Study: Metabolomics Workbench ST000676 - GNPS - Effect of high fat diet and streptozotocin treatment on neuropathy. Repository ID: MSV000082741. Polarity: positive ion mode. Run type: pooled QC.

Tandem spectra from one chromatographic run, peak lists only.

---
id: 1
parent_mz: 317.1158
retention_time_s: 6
mzs: [59.067,88.112,98.976,128.957,154.951,216.947,238.944,256.922,256.964,257.083,257.142,264.246,272.170,274.973,276.008,282.233,282.257,298.879,298.951,299.155,300.264,317.112]
intensities: [2,2,6,1,2,2,2,2,59,1,1,1,1,5,2,2,3,1,1,2,1,100]

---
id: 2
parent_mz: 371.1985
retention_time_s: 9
mzs: [59.062,71.086,83.048,88.113,101.060,111.040,128.953,129.052,147.062,164.952,166.949,241.174,259.187,266.973,268.263,268.973,289.131,325.993,326.000,354.246,354.360,355.218]
intensities: [100,2,2,3,7,9,3,32,6,4,18,13,9,7,17,68,2,4,2,3,6,2]

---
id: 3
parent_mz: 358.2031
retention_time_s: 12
mzs: [88.111,98.974,149.020,152.059,165.066,205.082,214.949,228.091,229.038,247.046,256.961,265.060,274.971,297.986,298.949,313.138,317.019,323.284,341.088,341.199,341.230,358.198]
intensities: [2,3,2,2,1,2,2,1,3,2,62,1,3,3,2,5,2,2,100,3,2,25]

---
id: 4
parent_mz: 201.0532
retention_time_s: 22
mzs: [55.056,57.035,71.050,80.973,82.991,83.050,95.087,98.983,99.978,101.060,119.068,123.079,127.013,137.094,141.051,141.090,142.084,159.112,183.068,183.099,184.041,184.090]
intensities: [1,2,5,12,3,2,2,100,2,4,6,3,56,3,1,2,2,2,2,7,3,1]

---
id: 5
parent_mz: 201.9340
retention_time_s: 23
mzs: [104.106,109.060,121.102,142.993,167.108,201.934]
intensities: [4,1,2,8,2,100]

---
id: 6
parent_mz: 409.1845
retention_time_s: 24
mzs: [112.896,114.893,136.940,138.938,210.871,212.869,228.987,234.917,236.917,268.830,308.851,309.861,310.847,332.890,409.183]
intensities: [21,47,17,4,8,25,1,8,5,1,17,1,100,1,59]

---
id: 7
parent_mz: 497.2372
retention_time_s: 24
mzs: [136.939,202.967,218.943,234.917,300.946,316.921,332.894,398.922,414.897,497.235]
intensities: [94,2,72,49,32,100,25,38,8,39]

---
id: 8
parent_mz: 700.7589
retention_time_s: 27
mzs: [112.896,136.940,210.874,226.986,234.918,236.913,308.850,316.920,332.894,406.829,406.974,414.901,430.874,496.911,504.803,504.932,512.885,528.842,602.780,602.916,640.854,700.762]
intensities: [5,8,8,2,20,1,58,3,27,20,2,2,4,2,58,3,2,4,100,4,1,45]

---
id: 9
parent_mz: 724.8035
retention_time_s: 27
mzs: [136.941,234.183,234.917,310.852,331.076,332.895,334.895,425.147,430.870,528.761,528.848,626.826,724.801]
intensities: [10,1,46,1,1,85,1,1,29,2,79,100,62]

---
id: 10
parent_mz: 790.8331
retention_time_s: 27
mzs: [136.941,218.942,234.918,300.949,316.922,332.893,398.922,414.897,430.866,496.776,496.901,512.878,528.833,530.857,594.835,594.880,605.554,610.852,626.829,692.857,760.754,790.829]
intensities: [6,8,19,5,34,27,8,23,2,2,29,32,2,2,3,44,46,43,5,27,3,100]

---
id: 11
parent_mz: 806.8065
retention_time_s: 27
mzs: [136.940,176.876,218.944,234.917,308.847,310.844,312.848,316.920,332.895,340.876,414.900,430.872,512.875,528.847,536.823,610.770,610.854,626.825,648.974,708.744,708.829,806.805]
intensities: [6,2,4,25,2,1,1,23,49,2,23,8,43,29,1,2,66,30,2,3,22,100]

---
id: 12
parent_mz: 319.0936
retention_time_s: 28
mzs: [94.930,122.925,136.939,138.937,160.898,176.878,176.936,218.943,220.901,220.942,220.997,221.034,234.915,236.914,274.909]
intensities: [22,15,100,95,4,5,6,31,21,51,2,7,39,32,32]

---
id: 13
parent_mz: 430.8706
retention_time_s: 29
mzs: [119.090,133.060,136.939,166.947,176.873,182.971,220.901,234.917,235.054,253.225,272.876,297.127,297.140,327.038,330.943,332.894,333.084,333.123,333.159,370.858,414.162,430.876]
intensities: [1,3,68,3,3,2,1,100,3,1,1,1,3,6,2,98,2,4,7,2,5,32]

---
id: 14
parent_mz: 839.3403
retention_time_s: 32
mzs: [425.135,451.727,453.166,839.340]
intensities: [54,1,100,12]

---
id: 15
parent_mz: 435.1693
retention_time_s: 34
mzs: [83.050,108.089,117.009,119.085,120.088,121.092,135.079,136.082,137.085,147.020,159.022,165.031,183.040,229.001,282.138,283.143,284.147,353.086,379.104,417.216,418.220,435.168]
intensities: [2,1,4,22,22,5,10,7,3,3,2,9,13,35,2,4,3,1,8,10,100,78]

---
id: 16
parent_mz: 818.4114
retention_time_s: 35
mzs: [105.070,119.085,135.079,267.122,281.136,295.118,387.179,397.201,404.206,415.211,432.237,818.409]
intensities: [2,10,3,2,6,1,29,2,20,100,55,30]

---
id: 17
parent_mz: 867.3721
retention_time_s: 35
mzs: [451.729,453.166,454.055,454.249,454.394,454.881,867.371]
intensities: [3,100,1,1,2,15,14]

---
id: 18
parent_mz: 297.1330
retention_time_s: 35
mzs: [55.058,79.056,81.034,105.070,111.044,121.029,133.064,149.022,150.026,151.069,205.087,206.089,279.121,279.162,279.193,279.211,279.227,279.235,280.154,280.163,280.219,297.136]
intensities: [2,4,3,15,2,4,100,67,55,3,6,15,17,2,4,5,3,2,3,18,3,86]

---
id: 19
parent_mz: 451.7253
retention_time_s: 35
mzs: [117.013,133.064,183.037,229.003,395.094,435.165,435.195]
intensities: [13,5,3,7,5,100,32]

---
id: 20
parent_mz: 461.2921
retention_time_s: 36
mzs: [69.035,107.086,119.085,120.088,129.055,135.080,136.084,147.064,281.140,282.140,295.118,296.122,398.200,414.892,415.213,416.215,444.212]
intensities: [1,2,48,23,1,13,7,2,5,7,1,2,2,1,11,100,2]

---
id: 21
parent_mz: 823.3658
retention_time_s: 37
mzs: [409.163,437.193,453.168,823.366]
intensities: [24,100,2,38]

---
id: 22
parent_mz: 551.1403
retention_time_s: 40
mzs: [137.070,453.168,491.132,551.142]
intensities: [3,100,3,19]

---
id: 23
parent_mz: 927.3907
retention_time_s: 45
mzs: [379.108,437.192,453.163,455.164,511.120,512.124,513.126,513.180,867.360,927.386]
intensities: [1,1,18,2,1,2,7,100,46,83]

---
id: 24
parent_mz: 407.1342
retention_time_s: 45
mzs: [105.068,175.016,176.016,178.021,189.125,309.226,318.983,333.131,334.127,334.144,389.202,390.191,407.134]
intensities: [4,1,1,1,1,1,1,2,1,3,2,12,100]

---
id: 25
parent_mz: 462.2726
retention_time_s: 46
mzs: [107.087,119.086,120.088,121.093,133.064,135.080,136.083,137.086,147.064,281.140,282.144,283.144,341.018,399.202,416.219,417.218,429.091,444.213,445.189,445.207,445.233,462.276]
intensities: [1,20,12,3,1,6,4,2,1,2,3,3,1,1,9,48,1,1,2,2,1,100]

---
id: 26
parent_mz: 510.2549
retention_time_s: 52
mzs: [165.031,175.015,231.078,275.068,321.027,331.131,339.041,369.184,377.093,387.194,395.102,433.152,437.149,451.165,493.212]
intensities: [2,2,1,2,2,19,2,1,8,14,26,15,2,88,100]

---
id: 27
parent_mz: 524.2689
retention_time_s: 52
mzs: [175.015,275.065,331.131,339.039,377.091,387.193,395.102,433.152,451.165,507.226]
intensities: [1,1,10,1,4,8,16,7,100,9]

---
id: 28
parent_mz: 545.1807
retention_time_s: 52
mzs: [88.112,425.149,489.119,545.183]
intensities: [2,5,100,98]

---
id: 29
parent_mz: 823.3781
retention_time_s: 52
mzs: [407.134,407.184,408.142,408.183,409.165,409.255,409.317,415.209,416.216,425.148,437.192,438.196,439.199,453.167,454.170,455.173,455.259,481.194,481.240,489.109,545.195,823.379]
intensities: [2,12,2,15,86,4,1,1,1,2,85,24,17,27,6,15,2,2,1,2,3,100]

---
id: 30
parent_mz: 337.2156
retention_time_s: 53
mzs: [59.062,109.103,133.064,135.120,144.093,147.079,157.019,159.117,159.132,172.932,187.111,214.951,216.943,216.952,235.176,279.085,291.230,305.211,319.221,319.264,320.283,337.214]
intensities: [72,1,10,1,4,2,2,6,1,2,6,2,5,1,1,6,2,4,3,2,3,100]

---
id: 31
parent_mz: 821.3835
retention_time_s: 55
mzs: [303.113,407.129,407.181,423.154,435.159,437.193,453.166,479.233,479.251,759.099,821.386]
intensities: [1,1,83,3,1,100,17,2,3,1,66]

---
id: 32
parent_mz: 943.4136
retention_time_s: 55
mzs: [409.179,437.193,473.147,529.206,545.186,943.414]
intensities: [1,10,55,100,3,77]

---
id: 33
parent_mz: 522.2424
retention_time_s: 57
mzs: [88.112,105.071,119.049,129.054,260.992,265.108,337.023,337.269,383.148,385.164,393.085,399.142,449.147,466.168,505.219,522.248]
intensities: [2,13,6,2,5,10,7,1,1,17,31,3,100,1,94,64]

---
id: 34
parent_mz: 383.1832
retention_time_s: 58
mzs: [71.062,81.070,95.088,119.085,133.064,133.074,145.099,157.097,159.114,183.114,187.113,231.109,233.119,239.145,249.117,296.191,301.141,305.143,337.303,340.285,365.302,366.293]
intensities: [4,4,3,6,6,5,4,3,3,3,6,6,7,6,8,3,100,3,4,3,4,16]

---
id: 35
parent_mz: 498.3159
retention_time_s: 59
mzs: [100.112,102.129,186.221,195.039,230.248,283.169,283.182,309.298,372.976,409.331,425.108,437.188,438.192,457.133,463.310,463.370,480.233,481.172,481.268,481.367,481.395,498.321]
intensities: [4,45,3,2,5,9,3,2,7,2,6,5,11,2,2,2,1,22,4,5,3,100]

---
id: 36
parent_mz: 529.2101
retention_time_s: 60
mzs: [97.074,365.146,371.231,409.173,416.217,417.094,469.176,473.147,512.385,529.209]
intensities: [2,1,1,15,1,1,2,100,3,59]

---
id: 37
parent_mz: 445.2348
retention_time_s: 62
mzs: [59.063,102.125,103.131,119.087,120.088,132.137,134.064,202.962,220.966,301.132,325.036,343.124,344.126,386.235,387.116,400.212,410.297,428.220,445.231]
intensities: [17,1,1,3,1,1,1,1,1,2,1,1,1,1,1,2,1,11,100]

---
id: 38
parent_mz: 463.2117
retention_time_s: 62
mzs: [59.062,83.050,135.078,227.022,257.035,298.967,337.265,342.019,365.119,365.131,380.968,381.107,381.133,403.186,403.229,418.218,418.233,422.172,433.187,445.303,446.231,463.209]
intensities: [11,1,1,5,4,1,1,3,4,2,3,4,1,2,2,1,1,2,2,4,1,100]

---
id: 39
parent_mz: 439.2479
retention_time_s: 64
mzs: [88.116,91.057,111.050,117.073,119.085,133.065,135.080,151.078,157.099,211.114,229.121,245.125,261.112,263.122,303.116,305.172,319.154,338.210,357.198,379.134,379.241,439.249]
intensities: [3,2,3,4,100,11,3,3,4,3,4,2,51,2,3,6,5,7,3,9,5,89]

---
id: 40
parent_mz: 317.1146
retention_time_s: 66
mzs: [57.073,81.071,83.087,95.089,97.098,98.977,138.134,141.130,180.181,208.182,245.229,246.232,254.256,256.963,263.236,264.241,281.248,282.250,299.254,300.203,300.261,317.115]
intensities: [1,2,3,2,1,2,1,2,1,2,2,5,4,8,3,10,8,50,4,2,24,100]

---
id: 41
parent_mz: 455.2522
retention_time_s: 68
mzs: [59.062,282.277,283.289,314.252,335.179,395.140,395.163,395.198,395.235,397.188,411.161,455.255]
intensities: [40,1,1,2,1,1,3,1,1,1,1,100]

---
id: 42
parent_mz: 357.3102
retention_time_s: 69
mzs: [57.075,59.062,119.084,133.069,148.084,176.952,187.109,221.154,227.046,228.053,256.973,283.106,284.113,322.230,325.226,338.975,339.230,339.273,340.169,340.300,340.346,357.313]
intensities: [5,72,16,9,8,5,7,10,9,53,19,26,32,9,9,16,6,30,83,41,19,100]

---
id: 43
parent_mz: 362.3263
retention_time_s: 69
mzs: [57.075,70.067,88.021,116.051,146.127,156.142,212.232,256.265,260.964,263.195,281.207,295.214,300.288,300.302,313.227,327.217,327.239,327.260,327.282,345.163,345.266,362.328]
intensities: [2,2,2,3,2,2,2,4,4,2,2,2,13,6,3,2,3,4,3,5,8,100]

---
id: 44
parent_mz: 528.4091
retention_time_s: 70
mzs: [88.113,89.060,133.087,177.112,221.145,229.143,229.220,265.162,273.248,309.199,317.277,327.191,339.287,371.225,386.277,387.284,467.351,475.381,511.217,511.389,511.462,528.414]
intensities: [4,3,3,2,3,2,1,1,2,2,1,2,5,9,2,16,2,1,1,27,1,100]

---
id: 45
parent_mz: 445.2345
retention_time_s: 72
mzs: [59.063,119.083,120.085,165.092,177.108,199.066,301.153,316.184,399.252,400.223,400.243,400.272,427.176,428.226,428.307,428.355,429.112,445.235]
intensities: [20,1,1,3,1,1,2,6,3,1,7,3,1,1,15,2,2,100]

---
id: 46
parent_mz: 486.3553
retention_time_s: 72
mzs: [59.061,71.061,72.056,88.113,100.111,102.129,119.083,133.067,135.081,185.117,299.165,335.189,387.251,391.289,399.261,427.233,441.233,451.266,469.240,469.260,469.389,486.353]
intensities: [1,2,2,44,1,2,1,1,1,1,1,3,2,1,6,2,13,2,4,1,3,100]

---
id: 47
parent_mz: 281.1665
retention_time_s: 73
mzs: [57.073,67.053,81.068,93.034,95.088,98.974,121.027,121.097,122.030,123.034,123.119,135.076,149.022,150.025,151.027,202.050,205.090,206.089,207.092,245.227,263.237,281.167]
intensities: [2,2,1,1,3,2,3,2,5,3,3,4,49,67,100,1,4,8,17,4,4,26]

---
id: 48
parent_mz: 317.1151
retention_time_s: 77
mzs: [69.071,98.979,110.102,120.089,135.121,154.942,161.131,176.147,196.949,243.183,254.248,254.270,256.262,256.899,256.966,258.244,264.245,282.250,298.953,300.262,317.115]
intensities: [1,2,1,1,1,1,1,1,1,1,2,1,1,1,11,2,4,6,1,5,100]

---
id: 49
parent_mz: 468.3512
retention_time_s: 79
mzs: [59.050,88.110,89.058,115.111,133.084,173.150,173.163,177.105,231.196,239.147,283.175,409.210,415.313,415.328,433.051,433.331,451.156,451.348,451.365,451.385,468.350]
intensities: [1,2,1,5,7,4,2,1,3,6,25,4,1,2,4,12,9,9,3,1,100]

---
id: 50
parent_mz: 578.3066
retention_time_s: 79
mzs: [59.061,119.050,119.086,129.054,133.061,165.029,184.076,265.105,353.204,389.308,395.103,399.166,451.166,518.217,520.312,520.321,520.335,533.254,561.243,561.269,576.447,578.307]
intensities: [1,2,9,1,1,1,2,1,1,1,9,1,25,1,1,1,1,23,1,15,2,100]

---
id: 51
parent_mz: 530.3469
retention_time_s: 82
mzs: [59.063,88.112,91.055,103.039,117.066,119.085,121.099,157.050,171.115,175.145,203.177,225.107,269.228,330.284,389.267,415.216,530.341]
intensities: [2,13,1,4,1,3,1,3,2,1,4,2,4,3,100,2,47]

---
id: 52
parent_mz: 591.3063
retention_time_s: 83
mzs: [59.062,89.060,131.072,133.084,133.093,165.087,177.110,209.118,248.208,291.234,292.230,292.241,335.261,336.259,447.264,448.254,448.279,449.157,509.206,573.394,574.406,591.303]
intensities: [6,1,1,1,1,1,2,1,1,3,2,1,1,2,1,1,1,1,1,1,18,100]

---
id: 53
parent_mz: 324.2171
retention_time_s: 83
mzs: [88.111,119.083,121.027,149.023,201.059,205.084,263.986,264.027,279.090,279.119,279.160,289.151,324.219]
intensities: [1,1,1,64,3,23,2,2,5,1,48,2,100]

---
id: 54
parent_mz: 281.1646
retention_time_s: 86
mzs: [57.073,65.038,93.032,94.040,121.027,122.031,123.032,133.105,135.083,149.022,150.027,151.027,160.995,203.047,205.083,206.090,207.090,221.192,248.991,263.196,265.013,281.165]
intensities: [3,2,1,1,3,3,4,2,2,56,73,100,1,2,4,12,17,3,2,2,3,30]

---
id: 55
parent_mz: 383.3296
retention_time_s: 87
mzs: [69.070,81.071,88.111,95.083,109.100,119.086,131.081,133.065,135.079,149.018,157.105,196.203,201.125,249.147,282.139,301.139,323.146,323.170,338.995,341.197,365.323,383.329]
intensities: [1,1,1,1,1,3,1,2,1,1,1,1,1,2,4,31,1,1,1,1,2,100]

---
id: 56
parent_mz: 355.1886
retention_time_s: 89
mzs: [59.063,104.995,119.090,133.059,135.082,149.027,159.118,188.125,195.087,199.077,205.087,205.117,221.115,273.180,279.147,291.242,295.192,323.221,337.257,338.239,338.279,355.186]
intensities: [17,6,19,5,4,9,36,5,5,5,5,9,22,65,12,5,6,5,16,5,3,100]

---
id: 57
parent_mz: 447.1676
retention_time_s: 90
mzs: [59.061,147.118,215.142,223.052,259.010,267.162,271.197,279.110,285.170,297.123,327.119,327.183,327.220,335.047,335.175,387.194,387.216,387.237,388.243,388.267,391.108,447.170]
intensities: [1,3,2,5,6,37,1,2,4,2,2,19,4,6,3,3,1,5,3,2,9,100]

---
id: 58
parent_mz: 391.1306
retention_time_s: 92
mzs: [57.075,59.060,71.086,113.132,149.022,167.034,207.093,241.055,254.900,254.918,261.145,271.159,279.160,350.170,356.216,356.287,373.297,391.133]
intensities: [1,2,3,3,100,12,1,1,1,1,3,3,13,3,4,1,5,56]

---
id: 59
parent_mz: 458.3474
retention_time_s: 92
mzs: [85.100,89.059,119.084,121.064,133.084,147.076,165.089,177.111,209.116,227.132,247.203,291.229,315.179,335.262,361.333,400.335,409.287,415.219,441.216,441.231,441.318,458.342]
intensities: [1,3,2,5,6,1,5,2,6,2,3,6,40,1,1,1,2,2,1,3,69,100]

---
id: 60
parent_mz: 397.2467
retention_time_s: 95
mzs: [59.062,67.060,107.076,113.096,119.026,119.085,133.066,133.078,135.081,161.091,171.111,189.131,199.114,207.103,256.964,263.135,271.147,347.285,361.311,378.947,379.322,397.249]
intensities: [56,2,2,2,2,5,9,1,8,2,3,2,2,5,3,5,8,1,9,3,5,100]

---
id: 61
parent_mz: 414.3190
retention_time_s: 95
mzs: [59.059,85.106,88.113,89.061,119.087,121.065,133.088,147.077,165.090,177.117,183.097,209.117,263.130,271.155,294.186,354.197,361.314,379.321,397.191,397.207,397.293,414.324]
intensities: [2,3,8,5,3,13,6,4,14,3,3,6,2,76,2,4,5,4,3,4,100,100]

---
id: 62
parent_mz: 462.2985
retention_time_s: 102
mzs: [223.047,247.243,290.283,308.292,333.055,388.259,389.124,444.284,445.190,462.297]
intensities: [1,1,11,15,1,3,2,14,8,100]

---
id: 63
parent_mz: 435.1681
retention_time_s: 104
mzs: [82.989,83.049,117.009,135.018,147.020,147.112,159.021,165.030,183.041,198.993,215.074,229.002,353.176,361.089,375.177,379.108,417.143,417.166,418.218,435.165]
intensities: [1,1,4,1,3,1,2,9,18,1,1,37,1,1,2,10,1,2,1,100]
